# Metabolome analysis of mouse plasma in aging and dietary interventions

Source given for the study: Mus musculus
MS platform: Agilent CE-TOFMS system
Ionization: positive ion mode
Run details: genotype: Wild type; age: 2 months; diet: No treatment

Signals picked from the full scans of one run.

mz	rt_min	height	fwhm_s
65.654	32.83	1.8e4	5
65.514	32.92	2.7e4	5
65.468	32.97	3.0e4	4
65.323	32.99	5.7e4	7
65.397	33.02	3.6e4	5
167.023	33.07	2.2e4	12
65.258	33.09	8.0e4	4
149.011	33.13	2.6e4	4
65.373	33.19	4.5e4	8
167.019	33.20	2.0e4	10
149.011	33.37	2.7e4	3
167.023	33.37	2.1e4	5
65.527	33.40	2.4e4	7
65.397	33.51	3.6e4	7
149.007	33.55	2.5e4	34
167.019	33.55	2.1e4	22
65.476	33.61	2.9e4	7
65.373	33.62	4.4e4	13
65.429	33.63	3.4e4	10
143.055	33.77	5.7e4	16
83.023	33.77	3.2e4	19
61.109	33.77	2.7e4	11
93.073	33.78	1.6e4	17
65.681	33.80	1.6e4	3
61.039	33.81	5.8e5	16
121.074	33.81	5.9e4	13
79.047	33.82	2.7e4	8
65.476	33.85	2.7e4	5
167.019	33.99	2.0e4	15
65.593	34.02	2.1e4	6
149.011	34.04	2.4e4	7
65.724	34.08	1.5e4	7
149.007	34.13	2.5e4	7
65.286	34.18	6.4e4	175
129.029	34.18	1.5e4	23
65.397	34.19	3.7e4	7
149.011	34.24	2.6e4	3
149.007	34.33	2.6e4	39
65.463	34.34	3.4e4	5
65.442	34.35	3.4e4	9
167.019	34.69	2.2e4	22
65.491	34.74	2.7e4	7
65.323	34.75	5.9e4	31
167.023	34.79	2.0e4	9
65.668	34.79	1.6e4	6
129.029	34.82	1.3e4	18
149.011	34.87	2.6e4	10
167.019	34.87	2.3e4	9
65.603	35.02	2.1e4	5
269.058	35.03	1.4e4	7
65.397	35.10	3.4e4	7
229.069	35.10	2.1e4	20
209.061	35.11	8.9e4	16
197.087	35.11	1.4e4	25
150.564	35.11	1.4e4	23
196.090	35.12	7.1e4	15
249.076	35.13	4.3e4	19
425.219	35.18	1.3e4	29
196.591	35.20	1.8e4	23
158.053	35.21	1.2e5	15
204.080	35.21	5.8e4	14
150.068	35.21	5.6e4	23
202.061	35.21	2.2e4	19
194.072	35.21	1.6e4	21
240.097	35.21	1.5e4	20
207.089	35.23	1.3e4	4
297.078	35.24	2.7e4	33
65.397	35.27	2.9e4	6
110.083	35.29	5.1e4	35
115.037	35.31	9.4e5	29
131.012	35.31	2.0e4	26
207.084	35.32	1.4e4	4
65.323	35.33	4.4e4	7
95.060	35.33	1.4e4	25
126.021	35.33	1.4e4	21
125.082	35.34	6.8e4	23
111.065	35.34	4.9e4	23
93.057	35.35	1.9e6	21
185.103	35.35	3.7e5	22
189.075	35.35	5.9e4	22
57.035	35.35	5.9e4	25
204.075	35.35	3.8e4	9
167.092	35.35	3.5e4	19
89.060	35.35	1.8e4	24
159.055	35.35	1.4e4	22
149.118	35.35	1.3e4	19
75.047	35.37	3.0e5	23
94.057	35.39	7.5e4	23
207.089	35.39	1.4e4	9
196.075	35.40	5.1e4	17
380.112	35.40	1.9e4	19
255.109	35.40	1.7e4	29
282.090	35.40	1.4e4	24
145.050	35.42	9.1e4	21
325.113	35.42	3.9e4	18
385.096	35.42	3.9e4	20
85.027	35.42	3.5e4	22
150.064	35.42	2.8e4	8
127.039	35.42	2.7e4	23
372.120	35.43	1.8e4	19
